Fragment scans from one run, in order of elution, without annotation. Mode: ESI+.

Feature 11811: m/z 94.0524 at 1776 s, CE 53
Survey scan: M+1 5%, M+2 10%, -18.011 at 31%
91.9507(100%);
54.0343(73%);
52.0188(54%)

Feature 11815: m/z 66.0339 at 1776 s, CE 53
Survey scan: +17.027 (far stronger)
66.0342(100%);
58.8272(7%);
53.3782(6%)

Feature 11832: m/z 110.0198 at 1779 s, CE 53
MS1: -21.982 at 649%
91.3216(100%);
60.2452(94%);
69.3052(92%);
88.5369(92%);
75.9491(90%);
73.2109(87%);
104.0868(86%);
67.3661(81%);
62.0188(81%);
68.4869(77%)

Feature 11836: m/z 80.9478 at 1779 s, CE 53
54.0343(100%);
53.9979(15%);
54.1001(3%);
57.4588(3%)

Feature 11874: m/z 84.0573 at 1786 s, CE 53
56.0500(100%);
79.4568(37%);
72.2073(33%);
79.6884(32%)

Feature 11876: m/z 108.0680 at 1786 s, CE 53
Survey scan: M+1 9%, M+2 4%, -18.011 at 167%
91.9500(100%);
75.9113(94%);
65.9664(79%)

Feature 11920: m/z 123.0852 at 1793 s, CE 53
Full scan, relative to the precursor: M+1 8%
123.0858(100%);
80.0496(17%);
68.0576(9%);
96.0449(7%);
53.9743(4%)

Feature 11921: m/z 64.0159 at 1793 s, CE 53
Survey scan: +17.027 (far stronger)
62.3421(100%);
54.3269(79%)

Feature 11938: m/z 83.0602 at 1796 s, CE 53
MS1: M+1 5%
83.0606(100%);
72.7732(50%)

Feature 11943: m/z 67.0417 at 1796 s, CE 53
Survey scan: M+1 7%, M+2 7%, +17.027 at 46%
53.9854(100%);
61.0378(99%);
59.9060(96%);
60.2901(88%);
52.1834(83%)

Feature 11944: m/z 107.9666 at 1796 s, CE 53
103.8921(100%);
68.7037(94%);
75.5790(81%);
55.8447(74%)

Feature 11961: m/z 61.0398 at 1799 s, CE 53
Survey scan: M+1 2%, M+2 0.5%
61.0400(100%);
56.6887(1%)

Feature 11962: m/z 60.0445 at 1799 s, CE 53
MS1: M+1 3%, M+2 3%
60.0448(100%);
52.5572(1%)

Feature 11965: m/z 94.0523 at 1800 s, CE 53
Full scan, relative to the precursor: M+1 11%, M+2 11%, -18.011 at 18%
53.8959(100%);
66.8160(85%)

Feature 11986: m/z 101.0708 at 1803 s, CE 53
60.0448(100%);
61.0400(11%);
58.0292(11%);
76.9039(7%)

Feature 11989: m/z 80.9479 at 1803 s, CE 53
54.0343(100%);
53.9980(15%)

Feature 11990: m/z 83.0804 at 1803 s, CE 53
74.0968(100%);
56.8238(41%);
63.4842(40%);
56.8079(36%)

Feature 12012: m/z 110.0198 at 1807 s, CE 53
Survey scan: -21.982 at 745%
65.1271(100%)

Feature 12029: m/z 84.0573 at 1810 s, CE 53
56.0500(100%);
58.6237(26%);
61.5151(25%);
50.4081(25%);
51.6152(25%);
63.4085(23%);
57.2351(22%)

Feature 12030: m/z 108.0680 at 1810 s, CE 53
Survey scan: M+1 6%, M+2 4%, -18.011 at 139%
101.0544(100%);
82.0228(93%);
71.2802(91%);
104.2802(89%);
55.8553(86%);
58.6034(83%);
88.1392(82%);
61.4470(82%);
84.7393(81%);
59.3880(77%)

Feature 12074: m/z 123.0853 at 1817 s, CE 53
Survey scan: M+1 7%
123.0860(100%);
95.0687(14%);
96.0749(11%);
80.0496(9%);
100.8878(7%)

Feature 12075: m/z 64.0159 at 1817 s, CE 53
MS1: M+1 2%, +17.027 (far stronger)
64.0186(100%)

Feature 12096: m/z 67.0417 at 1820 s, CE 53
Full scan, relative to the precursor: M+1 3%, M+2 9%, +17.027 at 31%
51.6397(100%);
64.2836(93%);
60.4388(86%);
50.8064(80%);
54.5307(71%)

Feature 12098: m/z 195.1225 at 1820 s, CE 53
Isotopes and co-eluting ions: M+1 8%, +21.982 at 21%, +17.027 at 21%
91.9499(100%);
55.3470(48%);
72.1781(47%);
65.8053(45%);
58.0390(43%);
56.2411(39%)

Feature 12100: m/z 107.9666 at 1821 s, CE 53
91.9535(100%);
91.9485(96%);
94.0461(67%);
79.0706(66%)

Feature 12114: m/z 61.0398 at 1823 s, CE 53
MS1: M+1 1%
61.0401(100%)

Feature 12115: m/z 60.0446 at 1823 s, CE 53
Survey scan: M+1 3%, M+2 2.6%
60.0449(100%);
56.1480(1%)

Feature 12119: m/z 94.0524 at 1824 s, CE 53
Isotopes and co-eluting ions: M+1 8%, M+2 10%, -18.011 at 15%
63.3061(100%);
72.1082(83%);
59.5662(75%);
50.4605(74%);
60.7433(73%)

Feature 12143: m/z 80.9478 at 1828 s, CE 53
54.0344(100%);
53.9980(16%);
54.9928(4%)

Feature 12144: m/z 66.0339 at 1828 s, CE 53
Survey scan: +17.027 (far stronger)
66.0342(100%);
62.7168(9%)

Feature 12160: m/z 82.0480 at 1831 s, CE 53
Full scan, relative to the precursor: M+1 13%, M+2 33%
63.1420(100%)

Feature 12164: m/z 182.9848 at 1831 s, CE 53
59.9309(100%);
78.5983(86%);
163.4688(82%);
85.7209(80%);
81.2383(80%);
59.6129(72%);
69.7985(71%);
72.9243(71%)

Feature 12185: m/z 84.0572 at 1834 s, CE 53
56.0500(100%);
56.8033(44%);
69.3335(39%)

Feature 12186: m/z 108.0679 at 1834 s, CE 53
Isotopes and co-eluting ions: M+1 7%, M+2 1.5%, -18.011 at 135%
50.3667(100%);
79.6783(81%);
61.3708(81%);
63.1073(71%);
62.4544(71%);
73.6437(69%);
55.7348(57%)

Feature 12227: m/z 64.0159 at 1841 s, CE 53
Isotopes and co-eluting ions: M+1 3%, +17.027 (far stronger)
50.2557(100%);
61.4491(100%);
50.9789(94%)

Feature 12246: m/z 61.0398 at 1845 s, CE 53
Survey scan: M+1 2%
61.0401(100%);
58.5593(2%);
55.7269(2%)

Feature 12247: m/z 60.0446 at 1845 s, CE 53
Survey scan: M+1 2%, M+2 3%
60.0449(100%);
52.8687(1%)

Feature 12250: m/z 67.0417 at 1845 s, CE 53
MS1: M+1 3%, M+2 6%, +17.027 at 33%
66.0342(100%);
67.0294(79%)

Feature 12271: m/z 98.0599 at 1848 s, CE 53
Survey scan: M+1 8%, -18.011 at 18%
98.0604(100%);
55.7833(6%)

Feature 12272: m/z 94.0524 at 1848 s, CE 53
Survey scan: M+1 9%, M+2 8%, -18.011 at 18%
66.6323(100%);
63.4367(92%);
77.7976(90%);
56.7799(75%);
63.3516(73%);
57.4393(69%)

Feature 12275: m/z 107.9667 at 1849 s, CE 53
81.3797(100%);
50.8280(86%);
57.8007(84%);
52.2895(79%)

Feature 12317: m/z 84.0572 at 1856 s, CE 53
56.0500(100%);
67.9948(52%)

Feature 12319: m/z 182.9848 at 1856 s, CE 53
62.4546(100%);
165.3771(98%);
107.3213(93%);
68.5999(87%);
155.0828(86%);
55.9248(83%);
87.5809(80%);
50.7027(77%);
53.0567(76%)

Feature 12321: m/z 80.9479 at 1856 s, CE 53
54.0344(100%);
53.9980(17%);
71.7552(5%);
51.5268(4%);
52.6949(4%);
51.1461(4%);
53.3541(4%)

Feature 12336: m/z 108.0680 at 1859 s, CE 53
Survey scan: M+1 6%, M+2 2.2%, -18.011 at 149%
94.2981(100%);
61.1140(93%);
77.1496(88%);
91.4828(86%)

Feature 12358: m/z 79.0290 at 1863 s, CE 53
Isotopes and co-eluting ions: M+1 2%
52.0187(100%)

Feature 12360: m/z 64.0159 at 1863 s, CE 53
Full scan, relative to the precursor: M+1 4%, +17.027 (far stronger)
64.0186(100%);
59.7311(61%)

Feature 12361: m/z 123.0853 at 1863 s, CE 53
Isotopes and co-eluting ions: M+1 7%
123.0860(100%);
80.0497(18%);
96.0450(9%);
95.0602(7%);
77.9584(7%);
58.9794(6%)

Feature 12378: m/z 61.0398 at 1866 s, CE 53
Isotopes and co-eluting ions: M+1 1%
61.0401(100%);
57.6524(2%);
58.0415(2%)

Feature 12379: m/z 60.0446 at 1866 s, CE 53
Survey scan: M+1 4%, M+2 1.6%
60.0448(100%);
51.8564(1%);
55.2248(1%);
54.7322(1%)

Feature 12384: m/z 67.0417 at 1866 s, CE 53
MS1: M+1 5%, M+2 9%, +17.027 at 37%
50.0566(100%)

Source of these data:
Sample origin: Rattus norvegicus
Instrument: Thermo Q Exactive Orbitrap
Study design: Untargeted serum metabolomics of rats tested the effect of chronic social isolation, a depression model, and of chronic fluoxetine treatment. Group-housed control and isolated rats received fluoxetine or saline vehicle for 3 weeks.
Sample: time: 3 weeks treatment; treatment: vehicle (saline); material: serum; health: control (group housed); chromatography: HILIC; SeQuant ZIC-HILIC (150 x 2.1mm,5um)
Title: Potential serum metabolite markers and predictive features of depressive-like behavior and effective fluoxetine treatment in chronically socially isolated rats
